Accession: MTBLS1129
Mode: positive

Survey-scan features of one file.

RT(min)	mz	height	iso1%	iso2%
4.07	614.553	2.7e4	64	74
4.07	594.773	2.6e4	-	-
4.07	515.141	2.6e4	68	-
4.07	514.315	2.6e4	89	-
4.07	515.307	2.6e4	-	-
4.07	615.156	2.5e4	-	-
4.07	598.367	2.4e4	-	-
4.07	616.756	2.4e4	-	-
4.07	617.756	2.2e4	-	-
4.07	507.973	1.9e4	-	-
4.07	615.353	1.4e4	-	-
4.07	611.149	1.1e4	-	-
4.07	520.990	6.3e4	-	-
4.07	762.703	5.0e4	-	-
4.07	520.823	5.0e4	99	-
4.07	618.381	4.4e4	-	-
4.07	513.655	4.2e4	-	-
4.07	622.184	3.4e4	-	-
4.07	766.970	3.1e4	-	-
4.07	765.192	3.0e4	70	-
4.07	598.165	2.9e4	-	-
4.07	511.645	2.8e4	-	-
4.07	765.441	2.7e4	-	-
4.07	522.813	2.6e4	-	-
4.07	626.562	2.6e4	54	-
4.07	510.648	2.5e4	-	-
4.07	517.503	2.2e4	-	-
4.07	633.979	2.1e4	-	-
4.07	614.354	2.1e4	-	-
4.07	763.692	1.8e4	84	-
4.07	767.229	1.7e4	-	-
4.07	513.999	1.5e4	-	-
4.07	619.758	1.3e4	-	-
4.07	517.661	1.1e4	-	-
4.08	521.654	5.7e4	49	-
4.08	618.180	5.6e4	-	-
4.08	622.981	5.4e4	-	-
4.08	521.821	5.2e4	54	-
4.08	623.359	4.4e4	56	-
4.08	518.154	4.0e4	-	-
4.08	517.987	3.6e4	-	-
4.08	776.190	3.5e4	-	-
4.08	773.462	3.5e4	126	-
4.08	630.987	3.5e4	-	-
4.08	623.758	3.4e4	-	-
4.08	776.451	3.2e4	-	-
4.08	520.166	2.7e4	-	-
4.08	513.481	2.5e4	-	-
4.08	625.558	2.5e4	-	-
4.08	519.151	2.4e4	-	-
4.08	618.958	2.1e4	59	-
4.08	774.951	2.1e4	-	-
4.08	623.160	2.1e4	-	-
4.08	523.300	1.7e4	-	-
4.08	774.700	1.6e4	-	-
4.08	623.957	1.3e4	-	-
4.08	528.160	6.5e4	94	-
4.08	626.982	6.3e4	-	-
4.08	626.194	6.1e4	-	-
4.08	784.719	6.1e4	-	-
4.08	627.187	4.7e4	-	-
4.08	527.510	4.5e4	-	-
4.08	522.644	4.0e4	-	-
4.08	619.179	3.9e4	-	-
4.08	784.473	3.8e4	118	-
4.08	527.671	3.7e4	-	-
4.08	639.794	3.6e4	-	-
4.08	787.195	3.6e4	64	-
4.08	787.456	3.6e4	-	-
4.08	634.364	3.5e4	-	-
4.08	526.320	3.3e4	71	-
4.08	632.162	3.3e4	63	67
4.08	615.776	3.2e4	-	-
4.08	632.563	3.1e4	-	-
4.08	526.148	3.0e4	-	-
4.08	635.366	2.9e4	57	-
4.08	520.653	2.5e4	-	-
4.08	632.764	2.4e4	-	-
4.08	627.761	2.1e4	-	-
4.08	527.334	2.1e4	-	-
4.08	785.956	2.0e4	-	-
4.08	524.506	1.9e4	-	-
4.08	538.661	1.8e4	-	-
4.08	528.819	1.5e4	-	-
4.08	637.167	1.5e4	-	-
4.09	634.797	6.5e4	-	-
4.09	635.000	5.8e4	-	-
4.09	635.788	5.5e4	-	-
4.09	535.014	5.4e4	-	-
4.09	532.994	5.2e4	-	-
4.09	532.828	5.2e4	63	-
4.09	795.726	5.2e4	-	-
4.09	536.010	5.0e4	-	-
4.09	534.841	4.6e4	67	-
4.09	529.987	4.6e4	-	-
4.09	533.656	4.5e4	-	-
4.09	629.997	4.5e4	-	-
4.09	532.011	4.4e4	-	-
4.09	627.986	4.3e4	-	-
4.09	525.325	4.2e4	113	-
